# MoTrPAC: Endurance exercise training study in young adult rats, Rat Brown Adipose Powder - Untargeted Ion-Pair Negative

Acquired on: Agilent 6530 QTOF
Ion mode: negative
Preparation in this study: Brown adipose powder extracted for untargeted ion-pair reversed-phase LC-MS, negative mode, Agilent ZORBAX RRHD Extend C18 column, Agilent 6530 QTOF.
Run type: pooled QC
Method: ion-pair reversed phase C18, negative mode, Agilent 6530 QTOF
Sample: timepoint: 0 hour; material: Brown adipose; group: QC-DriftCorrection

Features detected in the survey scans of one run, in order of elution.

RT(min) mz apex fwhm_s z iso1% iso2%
5.67 369.008 7.9e3 7 1 24 -
5.67 499.952 5.9e3 7 - - -
5.67 175.025 5.7e3 7 - - -
5.67 365.037 4.7e3 7 - - -
5.67 424.927 4.5e3 7 - - -
5.67 384.974 4.4e3 7 - - -
5.67 270.978 3.7e3 10 - - -
5.67 330.999 3.5e3 11 - - -
5.67 251.018 3.3e3 7 - - -
5.67 324.094 3.2e3 6 - - -
5.67 444.994 3.1e3 7 - - -
5.67 83.014 2.9e3 4 - - -
5.67 413.002 2.9e3 13 - - -
5.67 517.959 2.5e3 8 - - -
5.67 627.961 2.2e3 6 - - -
5.69 132.924 9.8e3 15 - - -
5.69 689.018 5.6e3 4 1 43 -
5.69 111.009 5.5e3 7 - - -
5.69 57.036 4.3e3 6 - - -
5.69 308.989 4.3e3 8 - - -
5.69 575.937 3.1e3 8 1 55 -
5.69 433.963 2.6e3 7 - - -
5.69 526.996 2.5e3 10 - - -
5.69 434.985 2.5e3 10 - - -
5.69 255.011 2.3e3 8 - - -
5.69 444.939 2.2e3 12 - - -
5.71 380.030 1.0e4 6 - - -
5.71 496.026 1.0e4 6 1 26 50
5.71 145.014 5.1e3 9 - - -
5.71 525.045 4.8e3 6 1 28 -
5.71 593.032 4.5e3 6 - - -
5.71 593.949 4.0e3 10 1 40 -
5.71 352.981 3.7e3 9 - - -
5.71 575.021 3.5e3 6 - - -
5.71 85.030 3.5e3 7 - - -
5.71 366.017 3.4e3 5 - - -
5.71 312.095 3.4e3 5 - - -
5.71 451.009 3.1e3 8 - - -
5.71 124.008 3.0e3 9 - - -
5.71 516.008 2.6e3 5 - - -
5.71 509.033 2.4e3 4 - - -
5.71 591.105 2.3e3 5 - - -
5.72 141.017 7.9e3 15 - - -
5.72 302.067 7.7e3 6 - - -
5.72 349.015 6.0e3 8 - - -
5.72 115.921 5.3e3 14 - - -
5.72 521.046 5.2e3 6 1 23 -
5.72 399.029 5.0e3 6 - - -
5.72 589.108 4.6e3 5 - - -
5.72 475.010 4.5e3 7 - - -
5.72 181.012 4.0e3 10 - - -
5.72 669.017 3.0e3 5 - - -
5.72 370.954 2.8e3 12 - - -
5.72 668.102 2.5e3 5 - - -
5.72 578.029 2.4e3 5 - - -
5.72 626.971 2.4e3 5 - - -
5.72 337.014 2.3e3 12 - - -
5.72 424.080 2.3e3 4 - - -
5.74 382.031 1.2e4 7 1 18 37
5.74 481.952 4.5e3 7 1 30 33
5.74 464.034 3.2e3 7 - - -
5.74 462.032 2.9e3 6 - - -
5.74 397.033 2.8e3 7 - - -
5.74 557.010 2.8e3 8 - - -
5.74 554.986 2.7e3 8 - - -
5.74 597.033 2.6e3 6 - - -
5.76 471.106 3.2e3 7 - - -
5.77 299.007 4.1e3 11 - - -
5.79 365.920 4.9e3 10 - - -
5.79 504.934 3.0e3 8 - - -
5.80 251.975 5.2e3 9 - - -
5.82 263.994 3.3e3 12 - - -
5.85 234.977 7.1e3 9 - - -
5.85 236.972 3.0e3 8 - - -
5.85 321.964 2.7e3 7 - - -
5.87 119.036 4.3e3 4 - - -
5.87 61.990 2.3e3 13 - - -
5.89 102.977 9.3e3 7 - - -
5.89 308.100 8.6e3 7 - - -
5.89 500.126 2.5e3 4 - - -
5.90 344.969 1.2e4 4 - - -
5.90 554.150 5.8e3 4 - - -
5.90 591.179 3.4e3 4 - - -
5.90 185.014 3.3e3 4 - - -
5.90 455.082 3.0e3 4 - - -
5.90 513.076 3.0e3 6 - - -
5.90 489.982 2.6e3 4 - - -
5.92 447.960 8.3e3 3 - - -
5.92 378.109 2.7e3 5 - - -
5.92 383.048 2.6e3 8 - - -
5.94 147.031 1.1e4 8 - - -
5.94 209.031 8.7e3 8 - - -
5.94 129.021 7.3e3 5 - - -
5.94 87.010 7.1e3 5 - - -
5.94 759.726 6.8e3 4 - - -
5.94 857.702 6.0e3 4 - - -
5.94 343.021 4.8e3 5 - - -
5.94 396.002 4.2e3 4 - - -
5.94 406.076 3.9e3 4 - - -
5.94 57.036 3.8e3 5 - - -
5.94 296.009 3.7e3 4 - - -
5.94 800.003 3.4e3 8 - - -
5.94 1037.932 3.2e3 5 1 33 -
5.94 302.056 2.5e3 5 - - -
5.94 401.059 2.4e3 5 - - -
5.94 314.020 2.3e3 4 - - -
5.94 163.028 2.3e3 6 - - -
5.94 971.647 2.2e3 3 - - -
5.95 888.632 1.0e4 4 - - -
5.95 790.655 7.7e3 4 - - -
5.95 680.045 7.1e3 5 - - -
5.95 544.798 6.0e3 6 - - -
5.95 586.855 6.0e3 4 - - -
5.95 737.743 4.9e3 4 - - -
5.95 414.860 3.4e3 4 - - -
5.95 986.608 3.0e3 3 - - -
5.95 635.772 2.4e3 5 - - -
5.95 512.833 2.3e3 4 - - -
5.95 692.677 2.3e3 4 - - -
5.95 196.952 2.2e3 5 - - -
5.97 446.821 6.6e3 6 - - -
5.97 101.026 5.6e3 4 - - -
5.97 510.860 5.1e3 5 - - -
5.97 716.139 4.5e3 4 - - -
5.97 276.864 2.6e3 5 - - -
5.97 448.817 2.5e3 6 - - -
5.97 546.793 2.5e3 6 - - -
5.99 618.162 8.1e3 5 1 18 -
5.99 428.849 6.3e3 12 - - -
5.99 198.919 3.3e3 8 - - -
5.99 860.709 3.1e3 6 - - -
5.99 642.774 3.1e3 5 - - -
5.99 346.298 2.8e3 4 - - -
5.99 764.729 2.3e3 7 - - -
6.00 216.929 9.9e3 9 - - -
6.00 842.737 6.9e3 8 - - -
6.00 762.733 5.0e3 5 - - -
6.00 728.795 4.8e3 5 - - -
6.00 836.096 3.5e3 5 - - -
6.00 664.755 3.3e3 6 - - -
6.00 956.675 3.2e3 8 - - -
6.00 322.826 3.1e3 5 - - -
6.00 882.688 3.0e3 7 - - -
6.00 330.873 2.7e3 12 - - -
6.00 980.668 2.5e3 5 - - -
6.00 316.828 2.4e3 4 - - -
6.00 974.651 2.2e3 6 - - -
6.02 646.783 6.1e3 9 - - -
6.02 388.065 4.0e3 4 1 22 -
6.02 962.697 3.5e3 5 - - -
6.02 766.742 2.9e3 9 - - -
6.02 848.752 2.9e3 5 - - -
6.02 882.694 2.8e3 10 - - -
6.04 132.901 9.4e3 16 - - -
6.04 434.864 8.9e3 9 - - -
6.04 864.718 7.2e3 4 - - -
6.04 137.892 7.1e3 16 - - -
6.04 750.777 6.2e3 5 - - -
6.04 652.800 5.8e3 7 - - -
6.04 290.088 2.9e3 4 - - -
6.05 456.011 8.7e3 16 1 34 75
6.05 548.808 3.4e3 10 - - -
6.07 611.145 3.9e3 17 - - -
6.07 450.831 2.7e3 11 - - -
6.09 336.887 4.0e3 10 - - -
6.10 99.926 3.6e3 16 - - -
6.12 399.948 9.6e3 13 1 39 -
6.12 554.823 2.6e3 11 - - -
6.12 402.948 2.5e3 13 - - -
6.15 155.866 4.1e3 14 - - -
6.15 403.943 2.3e3 13 1 33 -
6.17 70.947 1.1e4 17 - - -
6.17 401.946 7.3e3 13 - - -
6.17 270.797 3.0e3 11 - - -
6.19 436.943 4.1e3 15 1 32 62
6.19 956.974 3.6e3 20 - - -
6.20 72.943 6.2e3 17 - - -
6.20 957.970 5.1e3 20 - - -
6.20 153.869 3.9e3 15 - - -
6.22 378.981 8.2e3 9 1 12 -
6.22 476.959 5.3e3 5 - - -
6.22 758.970 5.3e3 8 1 22 -
6.22 752.953 3.2e3 8 - - -
6.22 498.940 2.9e3 5 - - -
6.22 872.912 2.2e3 4 - - -
6.24 736.987 4.3e3 8 - - -
6.24 1018.999 3.2e3 8 - - -
6.24 1012.981 2.7e3 9 - - -
6.24 1040.981 2.6e3 8 - - -
6.25 899.040 5.3e3 8 1 28 13
6.25 1181.052 4.6e3 7 1 34 17
6.27 1077.059 7.3e3 6 1 31 22
6.27 1039.111 6.7e3 5 1 23 -
6.27 525.073 4.7e3 5 - - -
6.27 199.001 4.6e3 6 - - -
6.27 592.976 4.4e3 6 - - -
6.27 1099.043 3.2e3 6 1 35 -
6.29 823.046 1.1e4 6 1 22 9
6.29 817.031 1.1e4 5 1 23 14
6.29 921.022 1.0e4 8 1 23 8
6.29 316.982 7.3e3 7 1 13 35
6.29 915.006 7.1e3 7 1 18 -
6.29 78.960 5.7e3 7 - - -
6.29 654.977 5.5e3 8 1 19 -
6.29 557.004 4.8e3 5 1 19 -
6.29 660.993 4.6e3 8 - - -
6.29 598.993 4.4e3 6 - - -
6.29 936.989 4.3e3 8 - - -
6.29 1175.033 4.2e3 6 1 36 14
6.29 1197.017 3.5e3 6 1 42 -
6.29 1034.966 3.2e3 7 1 25 -
6.29 160.962 3.1e3 5 - - -
6.29 1105.055 2.2e3 7 - - -
6.30 217.003 6.0e3 5 - - -
6.30 341.026 4.9e3 4 - - -
6.30 281.004 3.4e3 5 - - -
6.30 943.004 2.8e3 8 1 34 -
6.30 59.015 2.5e3 7 - - -
6.30 774.937 2.4e3 8 - - -
6.30 220.985 2.2e3 5 - - -
6.32 247.014 4.0e3 3 - - -
6.32 204.966 2.6e3 3 - - -
6.39 1010.026 8.7e3 9 1 29 7
6.39 477.032 3.9e3 13 - - -
6.40 647.031 3.1e3 9 - - -
6.44 128.035 7.0e3 6 - - -
6.44 313.052 6.7e3 6 - - -
6.44 406.317 4.1e3 9 1 25 -
6.45 419.049 9.9e3 6 1 9 -
6.45 325.008 3.5e3 11 - - -
6.45 425.066 3.0e3 5 - - -
6.45 437.022 2.9e3 6 - - -
6.45 459.005 2.4e3 4 - - -
6.45 240.049 2.4e3 7 - - -
6.45 346.053 2.3e3 18 - - -
6.45 531.062 2.2e3 7 - - -
6.45 327.001 2.2e3 6 - - -
6.47 234.976 1.0e4 18 1 11 52
6.47 277.024 8.6e3 7 - - -
6.47 359.027 6.5e3 7 1 16 -
6.47 389.038 6.4e3 6 1 19 -
6.47 346.990 5.2e3 5 - - -
6.47 314.981 5.0e3 6 - - -
6.47 483.048 4.7e3 11 1 23 -
6.47 320.996 2.5e3 6 - - -
6.47 208.983 2.3e3 13 - - -
6.49 247.014 9.6e3 8 - - -
6.49 426.994 4.6e3 8 - - -
6.49 336.963 3.5e3 8 - - -
6.49 441.030 3.0e3 7 - - -
6.49 428.994 2.9e3 12 - - -
6.49 444.961 2.9e3 11 - - -
6.49 539.006 2.3e3 4 - - -
6.49 354.935 2.2e3 7 - - -
6.49 448.976 2.2e3 6 - - -
6.50 111.020 8.7e3 6 - - -
6.50 329.017 6.7e3 8 - - -
6.50 171.028 5.8e3 8 - - -
6.50 399.066 3.2e3 7 - - -
6.50 434.940 2.6e3 4 - - -
6.50 206.961 2.5e3 8 - - -
6.52 204.965 6.5e3 9 - - -
6.52 346.296 4.0e3 18 - - -
6.52 411.020 3.8e3 9 - - -
6.52 286.969 3.7e3 11 - - -
6.52 368.972 3.7e3 7 - - -
6.52 306.951 3.6e3 9 - - -
6.52 328.939 3.0e3 8 - - -
6.52 264.903 2.9e3 9 - - -
6.52 463.014 2.4e3 7 - - -
6.54 229.012 7.9e3 7 - - -
6.54 130.945 6.0e3 7 - - -
6.54 422.996 3.7e3 7 - - -
6.54 348.974 3.1e3 8 - - -
6.54 511.020 3.0e3 4 - - -
6.54 611.143 3.0e3 18 - - -
6.54 311.015 3.0e3 7 - - -
6.54 401.045 2.4e3 4 - - -
6.54 392.965 2.2e3 13 - - -
6.55 316.980 9.3e3 16 1 12 -
6.55 276.941 6.0e3 12 - - -
6.55 490.993 4.1e3 11 - - -
6.55 388.957 4.1e3 9 - - -
6.55 374.992 4.1e3 14 - - -
6.55 236.947 3.3e3 12 - - -
6.55 408.990 2.9e3 8 - - -
6.55 499.013 2.6e3 8 - - -
6.55 416.976 2.5e3 6 - - -
6.55 160.962 2.4e3 14 - - -
6.55 418.965 2.4e3 13 - - -
6.57 489.041 7.9e3 8 1 20 -
6.57 190.973 5.9e3 8 - - -
6.57 384.999 3.6e3 7 - - -
6.57 436.942 3.5e3 13 - - -
6.57 377.056 3.5e3 7 - - -
6.57 831.074 2.7e3 5 - - -
6.57 460.980 2.5e3 12 - - -
6.57 484.978 2.4e3 11 - - -
6.57 272.975 2.2e3 12 - - -
6.59 281.004 1.1e4 7 - - -
6.59 547.053 9.4e3 6 - - -
6.59 639.009 7.9e3 7 1 26 -
6.59 571.044 6.5e3 7 - - -
6.59 563.017 6.0e3 9 - - -
6.59 200.955 5.7e3 9 - - -
6.59 921.020 4.7e3 6 - - -
6.59 476.956 4.5e3 11 - - -
6.59 363.010 3.8e3 10 - - -
6.59 1083.072 3.4e3 6 - - -
6.59 387.009 3.4e3 4 - - -
6.59 557.001 3.3e3 10 - - -
6.59 498.939 3.3e3 12 - - -
6.59 400.969 2.9e3 11 - - -
6.59 1051.945 2.9e3 18 - - -
6.59 266.960 2.8e3 17 - - -
6.59 579.072 2.7e3 7 - - -
6.59 1040.977 2.5e3 5 - - -
6.59 393.016 2.5e3 8 - - -
6.59 469.009 2.3e3 13 - - -
6.60 801.062 1.0e4 6 1 23 -
6.60 660.992 7.4e3 8 - - -
6.60 823.045 7.2e3 6 1 29 -
6.60 807.078 5.6e3 6 - - -
6.60 943.003 4.9e3 8 - - -
6.60 364.968 4.5e3 7 - - -
6.60 645.024 4.3e3 7 - - -
6.60 780.949 4.1e3 9 - - -
6.60 758.968 3.7e3 9 - - -
6.60 555.083 3.7e3 7 - - -
6.60 829.061 3.5e3 7 - - -
6.60 445.009 3.3e3 11 - - -
6.60 667.007 2.8e3 7 - - -
6.60 598.990 2.8e3 6 - - -
6.60 394.959 2.4e3 17 - - -
6.60 287.022 2.4e3 4 - - -
6.60 669.012 2.4e3 7 - - -
6.60 774.937 2.3e3 10 - - -
6.60 927.032 2.3e3 5 - - -
6.60 949.018 2.2e3 5 - - -
6.60 958.977 2.2e3 9 - - -
6.60 936.987 2.2e3 6 - - -
6.62 283.068 8.7e3 5 - - -
6.62 543.096 5.1e3 5 - - -
6.62 323.041 4.9e3 7 - - -
6.62 407.172 4.8e3 5 - - -
6.62 501.061 4.6e3 4 - - -
6.62 767.103 4.1e3 5 - - -
6.62 379.043 4.1e3 7 - - -
6.62 605.050 3.8e3 6 - - -
6.62 399.027 3.5e3 7 - - -
6.62 196.895 3.4e3 7 - - -
6.62 282.958 3.2e3 12 - - -
6.62 599.030 3.0e3 6 - - -
6.62 561.074 3.0e3 8 - - -
6.62 583.060 2.9e3 6 - - -
6.62 263.036 2.7e3 4 - - -
6.62 545.046 2.5e3 4 - - -
6.62 682.972 2.5e3 8 - - -
6.62 507.074 2.5e3 6 - - -
6.62 881.036 2.5e3 6 - - -
6.62 191.020 2.4e3 16 - - -
6.64 361.071 1.1e4 7 1 23 35
6.64 509.084 1.1e4 5 - - -
6.64 443.074 7.5e3 6 - - -
6.64 429.153 5.4e3 5 - - -
6.64 431.148 4.1e3 5 - - -
6.64 315.096 4.1e3 6 - - -
6.64 543.045 4.0e3 4 - - -
6.64 307.068 3.6e3 4 - - -
6.64 461.046 3.4e3 10 - - -
6.64 505.139 3.3e3 5 - - -
6.64 515.103 2.9e3 5 - - -
6.64 225.064 2.8e3 5 - - -
6.64 116.051 2.6e3 6 - - -
6.64 391.082 2.5e3 6 - - -
6.64 421.008 2.5e3 7 - - -
6.64 445.066 2.5e3 5 - - -
6.64 412.952 2.3e3 9 - - -
6.64 92.928 2.3e3 9 - - -
6.64 310.203 2.2e3 17 - - -
6.65 130.944 1.0e4 14 - - -
6.65 300.039 1.0e4 12 - - -
6.65 141.017 9.5e3 13 - - -
6.65 299.006 9.4e3 14 - - -
6.65 271.038 8.4e3 5 - - -
6.65 59.015 6.3e3 16 - - -
6.65 347.031 4.5e3 6 - - -
6.65 398.981 4.5e3 14 - - -
6.65 381.037 4.3e3 5 - - -
6.65 132.924 3.9e3 15 - - -
6.65 318.977 3.5e3 11 - - -
6.65 301.053 3.5e3 13 - - -
6.65 367.087 3.4e3 6 - - -
6.65 553.049 3.2e3 4 - - -
6.65 369.014 3.1e3 4 - - -
6.65 505.003 2.8e3 9 - - -
6.65 171.077 2.7e3 4 - - -
6.65 99.926 2.6e3 11 - - -
6.65 383.050 2.3e3 5 - - -
6.65 194.941 2.2e3 15 - - -
